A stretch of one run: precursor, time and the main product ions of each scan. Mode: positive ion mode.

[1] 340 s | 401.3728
103.089,"150"
113.982,"208"
135.000,"168"
149.024,"177"
162.967,"208"
204.839,"150"
267.147,"190"
268.262,"203"
269.266,"164"
277.946,"137"
296.290,"667"
297.296,"203"
298.311,"199"
299.096,"203"
305.211,"203"
314.194,"106"
318.076,"177"
323.200,"256"
324.346,"256"
332.971,"97"
344.346,"203"
345.181,"181"
356.700,"177"
358.194,"146"
359.177,"66"
361.103,"141"
362.163,"133"
366.326,"102"
379.192,"234"
382.346,"88"
383.268,"141"
399.213,"66"
399.332,"146"
399.359,"243"
399.392,"128"
401.373,"999"

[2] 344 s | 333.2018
130.998,"123"
143.105,"145"
209.822,"52"
224.054,"137"
229.906,"149"
251.138,"189"
251.233,"163"
267.206,"108"
276.041,"30"
277.230,"182"
278.258,"115"
286.265,"182"
293.168,"137"
294.212,"123"
295.151,"178"
308.974,"200"
309.111,"123"
315.198,"141"
317.210,"119"
331.184,"115"
333.202,"999"

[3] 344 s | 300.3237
91.051,"233"
91.070,"301"
118.952,"153"
133.088,"301"
141.048,"216"
142.168,"153"
158.995,"148"
169.064,"97"
175.055,"210"
201.089,"221"
206.755,"176"
212.238,"999"
217.032,"227"
229.867,"250"
235.238,"131"
249.262,"261"
254.133,"216"
257.249,"199"
266.270,"210"
270.135,"284"
282.249,"324"
282.279,"335"
284.105,"85"
284.292,"318"
285.294,"131"
300.325,"204"

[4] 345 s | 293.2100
94.984,"221"
139.103,"279"
140.105,"221"
142.131,"290"
145.822,"116"
151.116,"308"
159.955,"314"
160.130,"854"
160.963,"256"
161.135,"232"
161.980,"134"
162.117,"81"
163.094,"197"
201.970,"215"
209.122,"232"
223.795,"238"
224.134,"256"
226.965,"180"
231.175,"226"
233.064,"128"
234.098,"250"
244.114,"308"
247.205,"174"
248.236,"99"
249.226,"267"
257.191,"226"
259.270,"81"
275.169,"186"
275.334,"128"
278.065,"46"
291.144,"314"
291.188,"134"
293.211,"999"

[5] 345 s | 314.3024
105.031,"350"
112.914,"299"
117.054,"367"
136.052,"418"
140.918,"384"
147.115,"444"
159.973,"290"
171.104,"436"
187.112,"188"
190.989,"342"
199.045,"265"
208.941,"248"
219.145,"401"
221.174,"273"
233.183,"256"
233.234,"521"
238.165,"256"
248.029,"248"
268.267,"461"
269.266,"179"
277.216,"239"
279.226,"342"
279.890,"162"
294.208,"307"
295.842,"256"
296.296,"999"
296.349,"367"
297.295,"563"
310.053,"290"
311.783,"213"
312.257,"427"
312.328,"265"

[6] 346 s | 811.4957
111.088,"241"
175.070,"186"
191.066,"195"
209.120,"291"
227.199,"254"
267.121,"186"
275.225,"213"
301.182,"200"
304.287,"245"
339.184,"223"
364.211,"173"
365.226,"177"
437.205,"200"
438.234,"173"
477.277,"191"
512.308,"227"
541.216,"164"
543.279,"223"
551.155,"195"
553.995,"254"
585.927,"177"
599.307,"182"
611.357,"186"
675.345,"186"
701.434,"173"
703.829,"223"
727.717,"204"
745.546,"182"
746.943,"336"
769.458,"168"
774.135,"164"
808.541,"281"
809.432,"404"
809.526,"164"
809.937,"182"
811.499,"999"

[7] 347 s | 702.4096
133.090,"172"
134.996,"107"
200.094,"129"
216.121,"104"
225.005,"98"
227.172,"113"
227.200,"146"
229.152,"124"
336.912,"104"
343.221,"132"
345.144,"107"
368.172,"101"
374.876,"155"
377.261,"138"
379.216,"104"
381.249,"104"
388.264,"101"
529.251,"113"
531.341,"144"
583.257,"127"
622.895,"118"
636.407,"203"
637.065,"127"
640.384,"118"
658.380,"146"
659.301,"113"
670.410,"110"
681.435,"127"
699.417,"127"
699.918,"121"
700.053,"144"
700.386,"121"
700.427,"279"
700.718,"107"
700.903,"138"
702.412,"999"

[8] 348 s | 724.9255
133.081,"194"
189.049,"198"
215.090,"206"
227.125,"163"
245.135,"159"
267.115,"191"
269.256,"175"
277.213,"163"
302.810,"163"
329.061,"159"
330.022,"167"
359.219,"194"
371.225,"159"
413.227,"187"
473.307,"175"
522.065,"183"
526.256,"187"
561.264,"159"
565.965,"202"
586.250,"187"
589.294,"210"
614.268,"167"
641.387,"245"
668.108,"167"
688.482,"226"
691.901,"191"
708.244,"179"
713.412,"179"
721.442,"264"
721.903,"214"
721.942,"416"
722.435,"369"
722.473,"237"
722.938,"525"
723.394,"179"
724.924,"999"

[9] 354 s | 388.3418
123.114,"62"
127.145,"58"
136.122,"57"
190.807,"48"
190.961,"80"
196.931,"60"
211.104,"61"
223.131,"61"
225.155,"94"
227.220,"55"
231.075,"66"
240.141,"53"
242.156,"40"
243.159,"69"
245.182,"58"
247.966,"39"
259.167,"46"
269.210,"86"
269.244,"394"
270.248,"118"
279.025,"61"
282.272,"51"
312.212,"50"
329.740,"47"
342.742,"55"
349.137,"234"
351.208,"43"
359.132,"55"
366.116,"57"
367.149,"217"
368.144,"42"
385.160,"62"
386.255,"61"
386.325,"51"
388.341,"999"

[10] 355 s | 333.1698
117.054,"225"
118.861,"59"
119.080,"136"
139.103,"77"
141.093,"189"
174.815,"77"
178.781,"160"
180.181,"225"
193.126,"236"
224.096,"213"
253.072,"154"
253.213,"999"
253.296,"47"
254.155,"148"
254.232,"319"
255.219,"266"
257.051,"142"
263.174,"100"
269.223,"171"
275.162,"195"
275.186,"165"
284.127,"236"
305.215,"225"
315.197,"225"
330.337,"77"
331.104,"301"
331.187,"633"
331.343,"248"

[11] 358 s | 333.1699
125.091,"193"
164.163,"138"
167.175,"145"
193.126,"157"
218.033,"150"
253.214,"999"
254.214,"157"
273.136,"90"
277.133,"173"
293.267,"138"
310.182,"208"
313.253,"126"
315.232,"83"
316.236,"142"
331.177,"216"
333.171,"212"

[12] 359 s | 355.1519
142.929,"58"
177.059,"48"
195.139,"55"
241.123,"84"
242.138,"48"
256.091,"46"
265.204,"88"
269.086,"74"
271.111,"61"
293.836,"83"
295.165,"84"
296.293,"129"
297.297,"86"
303.310,"49"
312.247,"57"
312.732,"46"
313.182,"186"
315.176,"77"
319.230,"51"
321.324,"68"
331.198,"58"
333.175,"74"
335.056,"54"
338.339,"59"
353.195,"48"
353.281,"51"
355.152,"999"

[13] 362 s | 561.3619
105.070,"137"
119.084,"189"
126.055,"134"
138.871,"121"
139.900,"131"
161.133,"147"
183.091,"140"
207.099,"144"
221.132,"150"
239.241,"118"
245.141,"124"
269.204,"199"
275.130,"134"
298.143,"166"
345.207,"131"
346.213,"140"
368.198,"118"
387.216,"114"
443.189,"157"
447.352,"137"
447.658,"147"
448.917,"134"
468.975,"118"
492.049,"147"
499.324,"121"
503.294,"333"
509.366,"137"
523.221,"144"
523.351,"147"
525.403,"121"
529.315,"118"
543.394,"153"
558.326,"127"
559.327,"261"
559.386,"144"
561.358,"999"

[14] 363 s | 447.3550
116.106,"51"
126.050,"37"
151.108,"44"
152.980,"39"
179.178,"37"
197.219,"37"
199.169,"45"
227.202,"46"
251.138,"51"
268.046,"40"
287.792,"53"
291.168,"44"
293.212,"55"
314.978,"46"
323.320,"80"
344.287,"73"
345.163,"39"
354.231,"36"
355.799,"43"
358.149,"47"
362.671,"43"
366.166,"38"
366.970,"36"
376.176,"39"
385.149,"36"
388.138,"46"
389.351,"39"
391.683,"37"
401.168,"60"
403.366,"55"
412.208,"35"
412.321,"35"
442.829,"42"
445.309,"200"
445.715,"51"
447.355,"999"

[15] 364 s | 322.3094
119.137,"178"
133.104,"156"
135.072,"108"
145.013,"95"
160.124,"121"
183.911,"83"
197.101,"115"
214.900,"115"
217.270,"115"
218.154,"105"
218.910,"73"
233.158,"76"
262.945,"108"
285.330,"57"
319.974,"60"
320.333,"111"
322.311,"999"

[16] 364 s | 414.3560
133.060,"232"
133.099,"357"
135.121,"226"
139.016,"250"
165.085,"268"
190.159,"149"
205.187,"250"
229.131,"250"
295.260,"993"
296.263,"202"
297.278,"303"
306.102,"250"
306.214,"369"
306.984,"208"
308.279,"268"
310.263,"226"
310.302,"202"
310.326,"208"
313.947,"274"
317.168,"149"
325.224,"226"
327.183,"333"
346.213,"363"
355.150,"184"
355.277,"333"
357.151,"494"
370.704,"345"
371.156,"280"
373.168,"196"
378.705,"256"
388.240,"196"
392.238,"309"
404.195,"280"
410.368,"250"
412.299,"178"
414.355,"999"

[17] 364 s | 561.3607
122.098,"121"
159.115,"102"
185.097,"121"
227.127,"135"
227.928,"140"
228.129,"135"
229.162,"97"
240.246,"116"
250.026,"100"
254.972,"127"
263.123,"127"
302.136,"100"
327.230,"132"
327.288,"110"
346.213,"207"
347.218,"129"
357.129,"102"
361.187,"221"
361.255,"113"
388.189,"143"
411.291,"100"
425.267,"140"
427.202,"113"
469.755,"110"
483.339,"108"
488.142,"105"
491.317,"108"
524.391,"100"
540.212,"140"
541.352,"116"
549.754,"100"
558.350,"108"
558.848,"124"
559.288,"143"
559.357,"167"
561.356,"999"

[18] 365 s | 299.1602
147.094,"203"
169.103,"224"
187.035,"158"
209.180,"182"
230.782,"253"
239.078,"108"
241.246,"191"
256.993,"178"
257.249,"166"
259.270,"182"
279.232,"182"
281.263,"91"
281.293,"182"
290.893,"108"
296.284,"211"
297.165,"220"
297.226,"116"
299.161,"999"

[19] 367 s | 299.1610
118.913,"268"
161.143,"213"
171.104,"136"
203.832,"240"
232.933,"235"
242.029,"213"
252.233,"273"
253.205,"169"
257.244,"224"
259.023,"235"
279.231,"268"
279.773,"229"
281.894,"60"
283.118,"229"
284.261,"142"
297.241,"464"
299.157,"999"

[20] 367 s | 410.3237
183.916,"125"
197.096,"168"
220.124,"165"
225.145,"125"
243.154,"141"
304.128,"161"
310.310,"137"
333.277,"114"
334.316,"51"
345.884,"141"
347.173,"129"
350.303,"172"
367.191,"137"
369.138,"121"
371.163,"145"
373.198,"121"
383.276,"133"
385.156,"121"
392.242,"161"
393.163,"161"
394.164,"125"
403.179,"141"
410.323,"999"

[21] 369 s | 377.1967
80.991,"42"
101.986,"35"
227.121,"36"
234.040,"41"
291.919,"36"
297.239,"999"
298.240,"123"
318.125,"35"
333.179,"31"
338.188,"35"
341.170,"35"
375.258,"38"
375.282,"34"
377.198,"38"

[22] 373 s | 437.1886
77.077,"142"
92.030,"139"
175.023,"149"
219.116,"164"
221.112,"188"
222.122,"128"
223.136,"633"
224.134,"132"
224.158,"117"
225.150,"455"
237.147,"121"
241.153,"181"
242.156,"160"
243.159,"164"
261.157,"139"
269.179,"153"
279.211,"117"
293.304,"132"
325.253,"153"
331.216,"160"
341.270,"498"
342.267,"153"
343.287,"124"
357.238,"128"
358.262,"114"
359.239,"195"
361.251,"117"
382.163,"139"
387.249,"153"
406.218,"124"
411.174,"188"
421.205,"139"
421.231,"370"
422.215,"291"
437.186,"999"

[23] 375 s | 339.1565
142.936,"129"
156.140,"87"
163.066,"39"
171.075,"42"
184.819,"62"
207.130,"87"
211.153,"37"
211.197,"108"
211.226,"31"
222.089,"67"
231.751,"104"
253.838,"29"
261.026,"67"
279.225,"46"
290.862,"100"
296.308,"48"
304.256,"79"
306.827,"102"
312.331,"73"
321.296,"42"
324.260,"35"
324.328,"79"
336.262,"96"
337.101,"87"
337.238,"87"
339.157,"999"

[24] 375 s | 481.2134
122.091,"224"
136.922,"184"
153.086,"189"
155.137,"245"
203.177,"275"
210.916,"224"
221.189,"219"
223.134,"250"
225.156,"255"
226.120,"214"
227.175,"224"
227.205,"224"
243.148,"189"
267.160,"194"
268.147,"240"
269.167,"209"
270.187,"219"
287.202,"184"
304.774,"255"
331.390,"245"
355.112,"219"
392.175,"224"
402.129,"296"
402.280,"245"
403.263,"189"
411.187,"204"
437.177,"229"
445.341,"184"
449.280,"219"
453.233,"204"
473.753,"296"
475.279,"199"
478.334,"260"
479.208,"204"
479.298,"449"
481.212,"999"

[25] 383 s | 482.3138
97.096,"235"
125.058,"203"
136.922,"221"
147.111,"190"
164.115,"190"
207.102,"203"
210.157,"203"
217.112,"203"
224.286,"167"
232.023,"176"
235.156,"212"
239.165,"208"
242.860,"203"
244.079,"267"
253.145,"212"
281.097,"149"
283.264,"863"
284.267,"163"
285.269,"199"
321.243,"154"
327.209,"163"
328.044,"167"
334.197,"249"
341.211,"149"
341.299,"181"
383.214,"163"
392.250,"221"
402.358,"176"
403.356,"330"
404.263,"194"
443.185,"203"
447.342,"208"
452.301,"307"
467.421,"149"
480.338,"167"
482.315,"999"

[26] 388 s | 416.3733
84.091,"39"
120.066,"35"
136.031,"36"
145.066,"40"
146.115,"32"
167.036,"54"
187.025,"32"
196.125,"43"
203.066,"33"
221.135,"45"
223.997,"35"
247.108,"34"
249.149,"40"
259.122,"33"
265.073,"35"
297.279,"380"
298.282,"88"
310.281,"36"
327.252,"55"
333.379,"38"
347.807,"38"
351.162,"50"
369.169,"36"
378.325,"37"
380.321,"39"
384.727,"35"
388.738,"44"
396.697,"38"
398.224,"43"
411.033,"41"
413.377,"54"
414.405,"46"
414.814,"68"
416.372,"999"

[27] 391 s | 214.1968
93.068,"58"
99.077,"80"
100.070,"78"
101.080,"74"
121.097,"60"
128.105,"72"
129.105,"67"
142.119,"164"
143.131,"76"
154.125,"62"
159.100,"90"
164.130,"81"
182.792,"65"
183.819,"27"
195.114,"65"
196.228,"113"
198.111,"74"
208.197,"74"
210.183,"53"
212.135,"57"
214.197,"999"

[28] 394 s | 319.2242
139.068,"77"
151.094,"106"
153.025,"51"
174.082,"90"
188.123,"70"
224.868,"68"
227.838,"80"
260.207,"85"
287.158,"36"
302.260,"121"
302.288,"85"
306.040,"90"
314.918,"135"
317.225,"92"
319.225,"999"

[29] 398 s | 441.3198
91.050,"338"
93.127,"338"
95.087,"308"
113.092,"330"
119.080,"353"
121.060,"293"
133.083,"368"
134.086,"376"
135.114,"338"
151.096,"330"
158.907,"338"
159.073,"338"
191.113,"383"
209.118,"496"
221.141,"390"
225.059,"330"
250.763,"285"
257.191,"300"
267.157,"398"
269.129,"285"
271.149,"330"
279.148,"428"
284.232,"481"
292.233,"443"
303.247,"353"
315.179,"999"
320.198,"360"
324.289,"346"
336.168,"330"
337.271,"293"
376.199,"360"
396.415,"308"
404.824,"390"
422.287,"383"
438.743,"390"
439.333,"383"

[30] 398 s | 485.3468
109.096,"560"
147.113,"500"
166.083,"646"
195.000,"548"
211.125,"500"
226.132,"609"
230.909,"500"
232.126,"536"
233.113,"670"
246.870,"463"
250.180,"463"
254.146,"573"
256.212,"694"
291.233,"609"
292.249,"536"
301.206,"451"
326.130,"500"
328.289,"451"
329.212,"524"
338.339,"500"
341.134,"487"
344.280,"536"
352.279,"658"
355.139,"451"
359.212,"999"
375.212,"573"
407.177,"438"
420.182,"463"
431.268,"511"
453.229,"536"
463.239,"560"
465.182,"463"
466.092,"524"
477.764,"500"
482.335,"585"
483.308,"719"

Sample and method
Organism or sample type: Homo sapiens
Mass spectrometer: maXis
Sample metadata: method: electrospray ionization (positive), C18 reverse phase, maXis Impact; clinical group: healthy; material: skin swab; extract: ethanol-water (1:1)
Data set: 3D molecular analysis of skin surface -man -Woman. MS/MS Data
